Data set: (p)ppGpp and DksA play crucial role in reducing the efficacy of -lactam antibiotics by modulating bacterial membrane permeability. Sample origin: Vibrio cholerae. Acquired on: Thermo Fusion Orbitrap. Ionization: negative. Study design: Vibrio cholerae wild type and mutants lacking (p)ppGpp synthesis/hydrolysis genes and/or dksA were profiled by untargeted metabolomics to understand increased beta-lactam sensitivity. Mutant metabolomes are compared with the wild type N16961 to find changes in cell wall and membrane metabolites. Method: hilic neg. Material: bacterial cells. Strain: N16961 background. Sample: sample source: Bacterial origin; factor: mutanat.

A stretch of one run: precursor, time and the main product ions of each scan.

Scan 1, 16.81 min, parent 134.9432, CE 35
mz: 59.0134, int: 100 / mz: 88.8797, int: 71

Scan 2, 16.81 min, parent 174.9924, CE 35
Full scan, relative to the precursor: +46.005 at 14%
mz: 54.5876, int: 19 / mz: 57.1101, int: 24 / mz: 59.0135, int: 100 / mz: 59.0148, int: 22 / mz: 60.5315, int: 19 / mz: 60.8656, int: 25 / mz: 66.5697, int: 24 / mz: 68.6953, int: 19 / mz: 73.6685, int: 23 / mz: 81.8644, int: 20 / mz: 93.4944, int: 20 / mz: 139.2702, int: 22 / mz: 155.7798, int: 23

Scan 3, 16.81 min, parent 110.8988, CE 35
mz: 51.8706, int: 89 / mz: 61.4294, int: 74 / mz: 66.9943, int: 86 / mz: 90.2653, int: 84 / mz: 90.3120, int: 100 / mz: 98.1891, int: 92 / mz: 103.2237, int: 95

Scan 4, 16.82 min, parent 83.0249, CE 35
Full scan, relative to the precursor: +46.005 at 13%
mz: 50.0787, int: 46 / mz: 50.1691, int: 52 / mz: 50.2665, int: 51 / mz: 53.1839, int: 47 / mz: 55.8501, int: 57 / mz: 60.5451, int: 51 / mz: 83.0246, int: 100

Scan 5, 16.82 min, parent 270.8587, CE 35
mz: 55.6026, int: 85 / mz: 56.3409, int: 92 / mz: 56.9177, int: 87 / mz: 83.5783, int: 90 / mz: 88.5886, int: 100 / mz: 91.5695, int: 85 / mz: 134.7797, int: 84 / mz: 146.5870, int: 100 / mz: 204.7055, int: 86 / mz: 212.5903, int: 86 / mz: 221.1094, int: 95 / mz: 231.8757, int: 96

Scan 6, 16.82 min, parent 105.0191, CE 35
mz: 59.0135, int: 100

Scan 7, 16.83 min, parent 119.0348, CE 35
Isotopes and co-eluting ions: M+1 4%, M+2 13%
mz: 59.0135, int: 100

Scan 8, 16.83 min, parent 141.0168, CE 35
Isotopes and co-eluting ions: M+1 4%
mz: 59.0135, int: 100

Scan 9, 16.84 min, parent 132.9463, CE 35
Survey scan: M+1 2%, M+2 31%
mz: 55.4555, int: 16 / mz: 58.5572, int: 18 / mz: 59.0135, int: 100 / mz: 68.3395, int: 16 / mz: 72.6386, int: 18 / mz: 99.1658, int: 18 / mz: 128.4447, int: 17

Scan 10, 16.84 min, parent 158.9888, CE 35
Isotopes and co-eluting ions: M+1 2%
mz: 59.0135, int: 100 / mz: 61.0176, int: 6 / mz: 85.9596, int: 2

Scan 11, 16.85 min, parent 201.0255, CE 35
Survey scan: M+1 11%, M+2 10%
mz: 51.1907, int: 9 / mz: 51.3361, int: 10 / mz: 59.0135, int: 100 / mz: 66.8615, int: 9 / mz: 68.5630, int: 11 / mz: 85.6336, int: 10 / mz: 87.1288, int: 12 / mz: 106.4458, int: 11 / mz: 117.6627, int: 10 / mz: 127.9234, int: 11 / mz: 139.6056, int: 11 / mz: 145.9492, int: 10 / mz: 185.4675, int: 9

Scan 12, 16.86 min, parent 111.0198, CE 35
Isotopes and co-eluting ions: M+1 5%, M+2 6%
mz: 51.7891, int: 59 / mz: 57.6076, int: 65 / mz: 58.5498, int: 63 / mz: 65.6839, int: 60 / mz: 77.9623, int: 55 / mz: 78.0438, int: 57 / mz: 102.6099, int: 56 / mz: 111.0194, int: 100
